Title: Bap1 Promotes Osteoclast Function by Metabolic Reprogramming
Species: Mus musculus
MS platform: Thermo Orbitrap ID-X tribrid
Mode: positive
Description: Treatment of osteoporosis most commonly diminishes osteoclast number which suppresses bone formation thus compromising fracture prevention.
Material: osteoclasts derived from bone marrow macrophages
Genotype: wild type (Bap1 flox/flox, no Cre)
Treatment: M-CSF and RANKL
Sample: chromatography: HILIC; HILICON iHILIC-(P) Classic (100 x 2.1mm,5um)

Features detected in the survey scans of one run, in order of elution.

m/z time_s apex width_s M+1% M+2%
194.104 488 8.5e3 64 - -
329.219 488 8.4e3 15 - -
179.107 488 7.8e3 39 - -
472.282 490 1.4e5 11 42 -
410.233 490 9.0e4 13 36 -
789.123 490 8.1e4 9 33 -
351.224 490 7.8e4 15 40 -
500.607 490 7.5e4 9 98 -
322.192 490 6.5e4 11 33 -
750.406 490 4.2e4 9 60 -
413.534 490 3.2e4 7 66 -
258.150 490 2.3e4 7 - -
680.925 490 2.3e4 5 - -
583.848 490 2.0e4 11 98 -
556.138 490 1.9e4 9 - -
232.166 490 1.2e4 7 - -
440.736 490 1.0e4 9 - -
469.246 490 9.5e3 15 - -
125.090 490 6.8e3 37 - -
258.110 492 1.1e5 7 - -
268.104 492 7.9e4 7 - -
343.191 492 3.2e4 11 - -
447.251 492 2.7e4 15 49 -
811.105 492 2.5e4 7 - -
681.356 492 2.4e4 11 - -
794.245 492 1.9e4 15 96 -
333.688 492 1.5e4 13 - -
595.936 492 1.2e4 17 - -
185.092 492 1.2e4 26 - -
84.081 492 1.1e4 41 - -
953.292 492 1.1e4 8 - -
419.758 492 1.0e4 15 - -
360.202 492 8.1e3 15 - -
139.075 492 6.7e3 19 - -
115.088 492 6.4e3 24 - -
356.076 494 4.0e4 9 - -
681.213 494 3.3e4 9 - -
381.722 494 3.2e4 24 64 -
419.214 494 3.0e4 9 - -
794.413 494 2.9e4 9 - -
336.219 494 1.6e4 18 - -
605.809 494 1.1e4 24 - -
401.236 494 1.0e4 11 - -
187.108 494 9.4e3 20 - -
214.099 494 7.7e3 34 - -
101.107 494 7.7e3 157 - -
155.118 494 7.0e3 15 - -
828.089 495 1.6e5 9 8 -
827.922 495 1.1e5 9 178 -
300.701 495 2.8e4 17 28 -
679.068 495 2.4e4 9 - -
279.686 495 2.4e4 11 - -
621.068 495 2.0e4 8 - -
681.498 495 1.7e4 13 - -
679.354 495 1.4e4 9 - -
272.190 495 9.2e3 17 - -
792.076 495 8.9e3 9 - -
187.163 495 8.6e3 11 - -
710.221 497 1.9e5 11 - -
710.364 497 1.3e5 11 - -
828.423 497 1.1e5 11 - -
709.648 497 9.0e4 9 38 -
621.444 497 6.2e4 9 - -
710.507 497 6.1e4 11 - -
827.756 497 5.8e4 9 59 -
621.319 497 5.6e4 8 - -
621.695 497 5.5e4 8 - -
604.385 497 3.9e4 8 - -
621.570 497 3.4e4 11 - -
993.705 497 3.2e4 11 - -
993.505 497 3.2e4 11 - -
993.304 497 2.6e4 9 - -
419.256 497 2.0e4 15 - -
993.906 497 1.9e4 9 - -
641.154 497 1.0e4 8 - -
206.154 497 8.2e3 64 - -
121.101 497 7.9e3 108 - -
199.181 497 5.5e3 17 - -
88.112 499 1.4e5 9 - -
132.077 499 1.1e5 11 - -
433.728 499 4.8e4 9 32 -
621.194 499 3.8e4 13 - -
274.041 499 3.5e4 9 - -
432.264 499 3.3e4 15 42 -
467.254 499 3.0e4 13 41 -
486.298 499 2.8e4 15 45 -
390.968 499 2.2e4 8 - -
215.016 499 1.9e4 8 - -
660.773 499 1.9e4 9 - -
239.139 499 1.6e4 87 - -
994.105 499 1.5e4 8 - -
97.991 499 1.0e4 13 - -
412.962 499 1.0e4 8 - -
139.018 499 9.6e3 9 - -
679.210 499 9.4e3 13 - -
437.249 499 8.3e3 23 - -
346.216 499 6.3e3 9 - -
283.122 499 5.9e3 15 - -
123.055 501 1.4e5 38 - -
256.030 501 6.5e4 11 - -
